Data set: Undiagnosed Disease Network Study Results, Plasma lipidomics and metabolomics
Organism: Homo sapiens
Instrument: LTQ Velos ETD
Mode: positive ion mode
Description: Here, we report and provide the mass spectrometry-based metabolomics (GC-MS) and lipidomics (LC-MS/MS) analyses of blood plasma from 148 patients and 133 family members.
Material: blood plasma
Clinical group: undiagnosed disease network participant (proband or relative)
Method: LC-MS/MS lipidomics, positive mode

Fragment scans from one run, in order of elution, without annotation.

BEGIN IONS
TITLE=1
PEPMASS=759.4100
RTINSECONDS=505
742.524 11
741.445 24
701.318 100
283.177 12
END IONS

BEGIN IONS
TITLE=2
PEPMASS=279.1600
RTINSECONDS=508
261.174 100
243.257 31
223.084 11
219.195 10
209.082 18
205.051 94
195.105 12
191.149 9
179.158 15
165.153 12
151.083 19
148.979 29
137.060 20
123.029 15
END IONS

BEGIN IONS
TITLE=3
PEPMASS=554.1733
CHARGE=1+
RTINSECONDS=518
537.431 100
536.384 57
535.416 24
523.611 9
519.380 14
518.390 8
496.346 9
494.283 13
493.313 8
469.379 6
465.356 19
371.221 6
327.197 6
313.233 6
END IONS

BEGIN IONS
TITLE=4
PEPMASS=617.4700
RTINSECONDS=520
599.393 12
339.216 50
337.169 100
END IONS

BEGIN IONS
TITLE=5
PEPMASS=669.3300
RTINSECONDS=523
669.330 80
613.267 100
557.205 35
369.182 61
313.119 13
283.109 5
181.026 5
END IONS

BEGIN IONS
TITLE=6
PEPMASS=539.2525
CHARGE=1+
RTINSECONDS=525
521.388 15
483.144 100
479.211 4
253.027 19
230.999 31
174.894 16
158.966 45
131.017 5
END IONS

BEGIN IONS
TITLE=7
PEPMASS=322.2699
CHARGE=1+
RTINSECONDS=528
305.273 51
304.093 100
287.227 38
280.137 15
277.162 13
264.149 17
253.180 23
237.217 14
223.124 63
208.169 27
195.082 18
182.212 66
168.156 56
159.049 30
END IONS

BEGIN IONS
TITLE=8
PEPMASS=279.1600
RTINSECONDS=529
261.128 100
243.149 36
223.087 18
219.109 10
209.105 18
205.011 98
195.152 15
179.049 10
165.094 12
163.066 10
151.130 13
148.928 29
137.032 16
123.069 13
END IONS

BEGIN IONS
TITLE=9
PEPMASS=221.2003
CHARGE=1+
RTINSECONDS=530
204.018 6
203.220 100
193.185 7
179.230 26
177.092 15
175.044 40
165.158 12
163.145 26
161.147 24
151.119 7
150.103 5
137.061 10
124.945 15
109.062 7
END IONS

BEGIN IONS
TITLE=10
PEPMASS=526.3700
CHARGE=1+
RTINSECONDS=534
526.375 22
508.365 10
507.362 5
186.077 21
185.076 36
184.073 100
105.110 12
104.107 41
END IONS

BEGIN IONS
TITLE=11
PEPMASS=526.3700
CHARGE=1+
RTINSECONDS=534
508.397 43
507.468 100
185.059 8
184.061 27
END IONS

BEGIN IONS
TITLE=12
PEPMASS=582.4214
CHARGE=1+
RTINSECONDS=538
565.406 100
524.377 74
283.237 27
END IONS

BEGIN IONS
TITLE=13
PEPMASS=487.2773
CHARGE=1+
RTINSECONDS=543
470.228 8
469.419 64
468.390 14
455.362 5
454.358 6
451.363 8
443.346 40
431.202 32
427.335 6
399.242 6
363.275 15
342.357 11
341.294 100
146.874 87
END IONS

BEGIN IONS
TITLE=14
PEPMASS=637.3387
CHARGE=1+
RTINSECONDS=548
637.341 100
581.284 88
581.209 13
525.223 22
525.158 8
393.085 6
353.187 100
297.124 12
241.062 7
165.031 14
END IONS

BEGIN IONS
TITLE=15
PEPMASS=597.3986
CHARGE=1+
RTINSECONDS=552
580.366 11
579.559 14
578.612 4
219.118 100
END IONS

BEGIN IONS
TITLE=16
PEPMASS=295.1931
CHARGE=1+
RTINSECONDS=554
277.116 100
267.226 7
263.163 22
259.150 12
249.244 10
245.244 5
237.121 15
235.052 14
221.141 8
207.141 10
150.955 6
149.074 8
124.964 5
123.043 16
END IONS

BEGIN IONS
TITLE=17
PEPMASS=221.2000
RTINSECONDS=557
203.074 100
185.003 8
179.053 32
177.188 12
175.039 35
165.195 22
163.047 16
161.093 15
150.925 6
147.085 6
133.023 8
121.102 7
109.019 14
83.090 7
END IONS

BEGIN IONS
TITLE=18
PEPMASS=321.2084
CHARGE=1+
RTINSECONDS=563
304.238 16
303.248 100
302.352 15
285.277 10
279.186 10
276.883 6
275.256 10
263.289 19
261.000 13
233.193 7
195.242 6
163.055 8
148.910 7
123.132 10
END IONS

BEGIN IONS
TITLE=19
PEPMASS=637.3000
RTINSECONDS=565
581.291 100
525.211 19
469.131 12
449.164 4
413.108 6
393.120 50
337.040 15
END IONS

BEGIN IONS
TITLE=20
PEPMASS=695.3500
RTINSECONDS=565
695.348 21
659.384 6
637.303 100
321.209 13
309.278 27
227.200 5
184.073 7
171.138 4
133.086 8
END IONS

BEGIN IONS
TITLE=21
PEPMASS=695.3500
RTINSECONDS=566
678.430 22
677.400 57
676.572 24
659.371 100
650.943 14
637.449 46
636.599 13
635.265 58
621.411 12
619.353 15
533.276 13
493.187 15
457.262 14
413.218 23
END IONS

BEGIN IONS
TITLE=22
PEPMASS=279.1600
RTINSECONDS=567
261.132 81
243.212 26
233.227 12
221.204 10
219.079 14
209.173 8
204.987 100
195.125 12
179.094 8
151.039 13
149.011 37
137.051 13
123.116 9
95.038 8
END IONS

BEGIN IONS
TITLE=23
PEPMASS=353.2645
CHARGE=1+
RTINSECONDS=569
335.223 100
317.298 13
307.214 21
295.120 22
293.121 34
291.116 8
279.233 11
265.228 33
251.186 9
223.142 9
209.074 9
193.101 9
165.083 8
123.068 11
END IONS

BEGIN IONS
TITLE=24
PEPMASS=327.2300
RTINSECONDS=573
309.167 100
291.225 20
285.176 23
281.148 18
269.248 18
267.117 60
253.180 20
251.104 18
239.229 14
197.174 25
177.040 13
137.004 15
133.113 24
123.038 18
END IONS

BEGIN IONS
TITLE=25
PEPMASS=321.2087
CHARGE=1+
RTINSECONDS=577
304.181 12
303.220 100
302.236 8
285.155 14
279.233 16
275.191 14
263.203 19
261.080 31
247.192 11
245.301 11
195.097 18
169.007 9
155.908 10
151.106 9
END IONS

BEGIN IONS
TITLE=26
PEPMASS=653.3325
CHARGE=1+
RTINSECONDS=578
653.337 21
621.308 7
597.276 11
597.218 9
541.158 6
447.168 35
369.182 100
181.026 25
END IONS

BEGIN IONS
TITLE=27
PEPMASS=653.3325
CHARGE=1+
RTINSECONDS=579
597.217 23
447.151 29
369.172 100
END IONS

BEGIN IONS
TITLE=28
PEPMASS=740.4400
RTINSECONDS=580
653.334 8
621.310 5
620.491 6
447.168 34
369.181 100
309.277 7
184.073 23
END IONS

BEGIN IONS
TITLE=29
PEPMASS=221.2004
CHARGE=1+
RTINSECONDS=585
204.011 9
203.182 100
193.115 30
185.095 9
179.074 15
177.210 17
175.172 36
163.953 6
163.171 22
161.092 24
159.114 6
151.041 11
125.103 7
121.136 9
END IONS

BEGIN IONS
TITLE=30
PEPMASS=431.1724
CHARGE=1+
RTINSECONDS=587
413.226 7
375.061 100
357.072 4
335.137 23
319.008 41
311.120 8
279.069 7
255.038 5
242.966 6
224.960 47
178.970 19
160.939 83
END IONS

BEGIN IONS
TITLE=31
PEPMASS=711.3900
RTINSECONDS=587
653.330 10
621.309 7
447.168 31
369.182 100
END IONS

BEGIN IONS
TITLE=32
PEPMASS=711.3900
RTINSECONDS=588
693.587 8
675.504 4
653.332 100
651.533 7
626.360 4
369.150 15
END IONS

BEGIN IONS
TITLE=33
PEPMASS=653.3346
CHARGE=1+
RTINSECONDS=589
653.335 28
597.271 14
551.144 6
475.560 5
447.169 34
373.188 53
371.172 12
369.181 100
354.195 6
353.187 7
310.281 13
181.025 30
171.137 7
147.118 6
END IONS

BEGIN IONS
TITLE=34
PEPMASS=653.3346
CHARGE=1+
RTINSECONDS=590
636.529 11
635.377 10
597.447 25
595.303 9
593.390 11
512.624 5
447.264 27
373.211 21
369.240 100
END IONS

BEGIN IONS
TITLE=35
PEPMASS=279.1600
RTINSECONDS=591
261.199 84
243.214 20
233.192 7
223.060 8
221.124 7
219.066 10
209.113 7
204.992 100
166.967 6
165.182 7
151.114 6
148.994 32
137.068 9
123.103 9
END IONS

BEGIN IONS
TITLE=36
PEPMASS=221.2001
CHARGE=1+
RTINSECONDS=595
204.228 11
203.079 100
193.244 8
189.149 7
179.157 18
175.163 28
165.079 7
163.109 9
161.098 20
147.060 15
123.057 5
113.036 8
111.145 8
109.146 11
END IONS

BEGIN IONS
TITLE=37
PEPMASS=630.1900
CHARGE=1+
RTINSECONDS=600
621.472 19
613.583 51
612.666 100
611.895 39
594.737 21
586.555 20
572.316 19
570.449 24
556.233 22
545.219 20
510.416 33
500.389 24
459.463 18
369.401 19
END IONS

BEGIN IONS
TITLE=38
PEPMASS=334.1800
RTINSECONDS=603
317.136 100
316.226 25
299.132 21
171.036 39
169.073 28
149.048 19
122.935 20
114.960 33
112.985 28
111.143 15
109.100 17
100.989 42
99.087 17
97.106 30
END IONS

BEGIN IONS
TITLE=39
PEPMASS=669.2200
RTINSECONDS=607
651.437 43
633.315 13
613.398 41
612.771 9
611.211 19
609.095 30
606.149 11
584.378 9
582.346 100
581.629 18
539.298 23
537.161 8
494.899 8
381.073 9
END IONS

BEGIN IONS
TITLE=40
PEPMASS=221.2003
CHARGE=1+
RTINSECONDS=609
204.064 5
203.121 100
193.172 10
179.135 16
175.156 12
165.134 7
164.133 4
161.991 6
133.151 6
125.104 5
109.091 5
END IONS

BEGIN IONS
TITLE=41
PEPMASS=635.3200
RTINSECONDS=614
635.324 30
579.261 84
523.199 100
467.137 33
417.158 5
361.095 14
355.214 22
335.176 18
279.114 17
271.205 26
241.195 14
219.174 44
215.143 11
163.111 17
END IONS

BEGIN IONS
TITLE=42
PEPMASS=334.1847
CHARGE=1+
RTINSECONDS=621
317.196 100
316.234 13
299.267 23
264.265 7
171.030 14
168.992 11
167.082 11
149.010 14
123.079 9
115.017 12
113.035 8
109.057 10
101.015 13
97.088 13
END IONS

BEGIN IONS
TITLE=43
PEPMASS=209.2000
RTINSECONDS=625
191.158 100
181.182 8
167.159 36
163.164 13
153.189 10
152.067 5
151.054 12
148.940 26
135.176 8
123.098 5
121.133 6
109.044 7
END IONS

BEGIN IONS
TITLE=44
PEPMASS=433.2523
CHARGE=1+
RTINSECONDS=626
416.358 22
415.360 100
397.236 9
377.329 4
375.308 4
373.211 10
345.222 6
335.336 5
322.936 5
320.994 6
293.260 6
289.288 9
141.085 4
END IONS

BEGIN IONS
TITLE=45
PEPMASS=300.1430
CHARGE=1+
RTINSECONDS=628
283.125 100
282.230 33
265.186 12
264.285 8
259.138 7
255.144 4
254.039 4
241.275 10
240.138 11
189.146 4
183.171 5
END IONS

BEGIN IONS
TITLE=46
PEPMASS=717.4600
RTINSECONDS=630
700.459 100
699.564 14
644.307 33
588.234 4
532.248 7
410.188 4
191.087 11
END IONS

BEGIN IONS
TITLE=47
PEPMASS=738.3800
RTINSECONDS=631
721.524 9
720.586 8
719.684 5
703.409 4
678.261 5
653.339 4
549.297 9
548.255 100
439.348 4
END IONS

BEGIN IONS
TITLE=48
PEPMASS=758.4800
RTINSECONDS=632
741.492 51
740.436 41
723.534 17
701.455 13
699.331 11
698.489 12
695.324 11
677.521 15
673.376 32
505.355 100
503.124 17
283.334 12
281.139 19
183.965 35
END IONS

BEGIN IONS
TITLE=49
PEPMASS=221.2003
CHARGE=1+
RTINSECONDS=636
204.051 5
203.087 100
193.160 11
180.024 7
179.185 19
177.156 8
175.133 27
165.099 16
162.849 19
161.001 42
133.102 13
125.061 17
123.100 7
END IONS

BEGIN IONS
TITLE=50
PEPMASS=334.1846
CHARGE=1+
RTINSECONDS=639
317.250 100
315.929 26
299.208 32
257.130 10
171.049 21
169.064 18
167.063 10
149.066 10
122.977 11
114.996 15
112.988 18
109.040 13
101.046 21
98.970 12
END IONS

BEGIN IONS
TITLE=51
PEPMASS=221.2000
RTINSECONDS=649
203.105 100
193.176 12
179.206 9
175.213 23
164.206 8
161.002 7
124.943 12
113.074 5
END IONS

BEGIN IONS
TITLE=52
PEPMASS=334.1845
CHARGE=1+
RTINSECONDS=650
317.183 100
316.230 37
299.253 18
171.036 31
169.154 29
167.112 14
149.058 24
139.097 19
115.096 36
113.022 22
109.080 25
101.022 35
99.090 19
97.107 32
END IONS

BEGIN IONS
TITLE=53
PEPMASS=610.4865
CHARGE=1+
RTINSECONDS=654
593.539 100
592.922 15
311.341 40
END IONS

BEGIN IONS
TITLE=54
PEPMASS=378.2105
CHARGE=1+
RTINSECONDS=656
361.200 55
360.185 100
343.157 18
319.255 17
318.183 20
182.053 19
155.128 16
141.009 22
123.032 18
115.059 15
114.021 20
112.943 16
101.068 17
99.107 22
END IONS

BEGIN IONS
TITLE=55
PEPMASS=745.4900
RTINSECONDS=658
728.524 22
727.795 14
672.392 8
219.150 100
203.097 5
END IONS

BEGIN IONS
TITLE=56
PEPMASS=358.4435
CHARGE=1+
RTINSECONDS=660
341.292 100
340.246 42
339.329 4
330.311 4
323.304 15
298.995 5
298.221 8
295.291 5
284.186 4
281.245 5
270.049 4
269.222 4
113.070 5
END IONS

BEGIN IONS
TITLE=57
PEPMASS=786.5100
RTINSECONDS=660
704.925 5
700.917 9
486.263 10
399.258 4
311.293 12
184.073 100
107.966 7
END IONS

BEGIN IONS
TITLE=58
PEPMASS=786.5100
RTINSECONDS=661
769.569 52
768.649 76
751.470 28
728.570 38
727.523 30
704.999 100
704.039 22
701.844 20
701.022 50
676.939 17
568.416 40
445.468 32
350.201 26
184.052 72
END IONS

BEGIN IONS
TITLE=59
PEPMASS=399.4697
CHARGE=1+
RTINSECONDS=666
382.257 8
381.208 29
376.419 7
363.230 4
353.338 7
341.247 4
339.249 6
325.135 6
311.171 8
299.134 100
296.280 8
267.110 7
255.195 5
198.999 14
END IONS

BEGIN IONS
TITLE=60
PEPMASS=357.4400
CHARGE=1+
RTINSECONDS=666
357.438 100
357.368 1
357.349 1
357.329 1
357.307 1
357.288 1
357.147 14
357.061 1
356.432 13
END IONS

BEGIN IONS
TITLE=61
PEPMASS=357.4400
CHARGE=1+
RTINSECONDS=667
340.300 17
339.254 100
325.342 11
321.171 20
311.239 24
299.234 11
297.141 31
283.256 27
269.209 19
227.144 11
225.221 19
223.153 10
209.037 13
137.126 13
END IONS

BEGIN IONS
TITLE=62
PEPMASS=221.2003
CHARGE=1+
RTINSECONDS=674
204.036 11
203.123 100
193.100 12
179.072 21
177.115 18
175.069 10
165.136 10
163.125 17
161.169 9
159.147 7
151.109 12
137.064 7
133.145 7
125.089 9
END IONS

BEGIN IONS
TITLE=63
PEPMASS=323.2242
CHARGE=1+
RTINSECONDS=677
305.270 100
304.332 9
287.336 13
277.273 13
265.054 17
263.151 33
235.268 12
223.109 17
209.183 9
182.198 10
179.132 13
169.038 9
168.144 18
123.032 13
END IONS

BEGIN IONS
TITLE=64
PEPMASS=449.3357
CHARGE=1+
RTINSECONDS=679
449.331 100
431.311 17
387.257 12
346.786 12
325.324 11
323.223 29
296.911 12
162.932 12
124.131 12
123.117 18
123.080 16
121.101 14
113.060 14
109.101 17
END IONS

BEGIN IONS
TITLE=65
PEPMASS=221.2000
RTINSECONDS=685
204.099 9
203.081 100
192.980 10
177.093 15
175.083 31
165.135 8
163.119 13
161.051 15
151.062 11
149.031 8
133.016 6
125.123 6
112.885 5
111.093 5
END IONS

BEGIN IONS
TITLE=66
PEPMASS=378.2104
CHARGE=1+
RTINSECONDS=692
361.128 43
360.311 100
343.182 15
293.004 14
157.070 19
141.061 15
123.057 13
121.096 11
115.056 17
113.056 17
109.105 11
100.999 16
98.968 19
97.123 9
END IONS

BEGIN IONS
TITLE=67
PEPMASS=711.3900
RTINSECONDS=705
709.748 6
679.438 7
677.175 9
653.336 100
626.428 8
597.274 24
591.502 6
395.197 7
369.184 16
339.171 24
313.119 7
283.109 25
229.098 9
133.086 17
END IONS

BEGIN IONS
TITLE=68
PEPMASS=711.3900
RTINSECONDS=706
653.388 100
END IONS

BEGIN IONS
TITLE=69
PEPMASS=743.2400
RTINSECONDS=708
726.456 47
725.484 100
724.461 31
685.331 40
684.278 19
683.381 57
682.610 23
667.169 24
659.449 19
658.456 23
657.546 27
655.376 34
613.496 26
601.147 20
END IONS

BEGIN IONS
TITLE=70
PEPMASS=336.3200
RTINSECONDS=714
319.338 100
318.383 8
301.311 38
280.181 48
279.161 12
278.222 4
272.297 23
244.202 21
240.199 5
226.251 5
224.091 10
223.059 6
198.178 5
184.086 6
END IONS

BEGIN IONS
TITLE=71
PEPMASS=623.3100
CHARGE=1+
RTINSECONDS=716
623.315 100
567.253 1
435.159 12
434.156 18
433.153 9
379.098 1
378.094 2
377.090 2
321.028 1
296.113 1
295.109 1
244.997 2
148.120 1
147.116 2
END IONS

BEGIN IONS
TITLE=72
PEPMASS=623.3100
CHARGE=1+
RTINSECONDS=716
567.310 34
566.332 22
511.282 17
510.265 17
454.206 9
435.289 51
434.225 100
433.237 56
378.170 12
377.182 10
352.297 9
351.325 6
321.068 6
239.040 5
END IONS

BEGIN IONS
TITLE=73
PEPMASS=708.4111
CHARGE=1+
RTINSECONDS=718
691.508 16
690.557 11
622.470 6
621.441 100
571.393 7
409.388 5
END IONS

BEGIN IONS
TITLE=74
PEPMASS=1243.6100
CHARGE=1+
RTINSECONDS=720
623.330 54
622.356 100
621.372 61
END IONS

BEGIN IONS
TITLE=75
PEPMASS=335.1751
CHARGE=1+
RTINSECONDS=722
281.108 7
279.107 100
277.128 8
271.195 48
243.163 46
223.036 23
215.147 8
213.141 9
205.003 5
END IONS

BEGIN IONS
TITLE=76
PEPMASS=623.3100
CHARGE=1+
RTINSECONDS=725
623.315 100
567.254 1
511.190 2
510.185 1
435.159 11
434.156 12
433.153 5
379.096 1
378.094 1
377.091 1
244.996 1
223.052 1
148.120 1
147.117 2
END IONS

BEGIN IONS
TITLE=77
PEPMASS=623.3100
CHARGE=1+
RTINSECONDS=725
567.281 100
566.326 27
511.226 34
510.226 17
435.184 7
434.183 13
433.181 7
337.190 7
336.188 10
335.209 6
273.185 6
272.184 7
271.187 6
242.214 5
END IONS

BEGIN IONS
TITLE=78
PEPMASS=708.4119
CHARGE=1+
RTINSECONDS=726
691.513 9
690.665 21
689.451 5
663.860 6
662.583 5
650.042 6
634.487 5
623.248 20
621.319 100
614.447 6
502.360 9
457.429 8
437.344 8
336.231 6
END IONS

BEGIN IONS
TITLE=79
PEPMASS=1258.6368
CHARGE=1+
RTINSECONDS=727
1214.404 88
1202.471 83
1200.319 88
1195.585 56
1185.303 61
1178.832 74
1173.551 100
1146.179 59
1138.775 68
1137.141 63
987.704 56
738.623 55
700.244 56
637.455 91
END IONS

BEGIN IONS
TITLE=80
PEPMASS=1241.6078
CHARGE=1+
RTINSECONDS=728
1223.721 16
1197.583 6
1183.420 9
1182.587 6
1156.382 8
1140.639 12
1106.143 5
1097.484 4
1037.983 5
933.137 5
643.301 7
621.431 100
620.773 17
509.119 7
END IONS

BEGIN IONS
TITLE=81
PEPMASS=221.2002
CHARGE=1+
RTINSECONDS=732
203.188 100
179.137 13
165.090 4
163.039 16
161.192 9
149.056 8
137.016 4
133.051 4
125.126 5
119.100 4
113.111 7
END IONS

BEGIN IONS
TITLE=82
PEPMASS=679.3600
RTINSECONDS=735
662.573 100
661.484 50
660.502 7
647.632 7
643.489 6
621.346 28
619.512 32
614.758 7
603.441 13
591.401 13
561.342 6
549.280 8
526.819 9
435.388 7
END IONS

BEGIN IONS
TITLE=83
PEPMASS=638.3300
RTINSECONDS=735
621.309 7
582.243 100
581.238 15
526.179 12
133.086 5
128.952 4
END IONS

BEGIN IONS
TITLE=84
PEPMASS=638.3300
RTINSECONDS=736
630.140 4
629.400 8
621.386 100
620.532 11
582.318 55
581.370 8
END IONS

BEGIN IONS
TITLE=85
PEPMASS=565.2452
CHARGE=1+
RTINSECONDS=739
548.371 6
547.435 12
546.546 6
509.210 100
505.402 5
453.156 7
335.189 15
279.114 6
271.220 10
215.091 5
END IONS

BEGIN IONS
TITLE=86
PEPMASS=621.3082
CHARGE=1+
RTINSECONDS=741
621.304 61
565.230 100
509.170 42
453.088 5
433.145 10
335.120 18
279.065 6
271.169 16
241.149 10
215.083 5
END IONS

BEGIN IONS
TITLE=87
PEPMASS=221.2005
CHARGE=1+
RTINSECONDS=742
203.992 19
203.107 100
193.148 28
180.054 9
178.976 17
175.122 34
165.067 14
163.126 30
162.055 7
160.992 21
136.895 15
125.108 7
119.070 8
113.037 9
END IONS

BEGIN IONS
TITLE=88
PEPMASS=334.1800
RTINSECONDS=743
317.216 100
316.331 29
299.241 21
171.076 47
169.007 28
167.043 19
148.887 23
123.094 19
115.118 24
113.048 33
109.096 17
101.033 40
99.016 14
97.061 28
END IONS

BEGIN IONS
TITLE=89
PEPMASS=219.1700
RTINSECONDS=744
202.136 24
201.136 100
191.133 43
177.976 27
177.156 42
175.104 8
163.174 45
161.049 34
159.052 65
149.173 6
135.087 20
111.013 11
109.124 7
83.075 5
END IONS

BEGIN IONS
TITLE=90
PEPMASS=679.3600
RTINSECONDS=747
662.558 100
661.427 86
621.450 16
620.549 7
619.302 33
594.250 12
591.288 6
549.344 10
547.365 8
493.523 10
475.374 7
435.172 12
421.287 8
309.158 8
END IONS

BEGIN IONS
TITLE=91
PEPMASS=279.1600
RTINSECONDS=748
261.132 81
243.165 29
223.137 21
219.120 14
209.186 16
204.981 100
195.193 10
166.954 16
151.062 9
148.959 28
137.008 16
123.081 16
109.144 9
94.983 8
END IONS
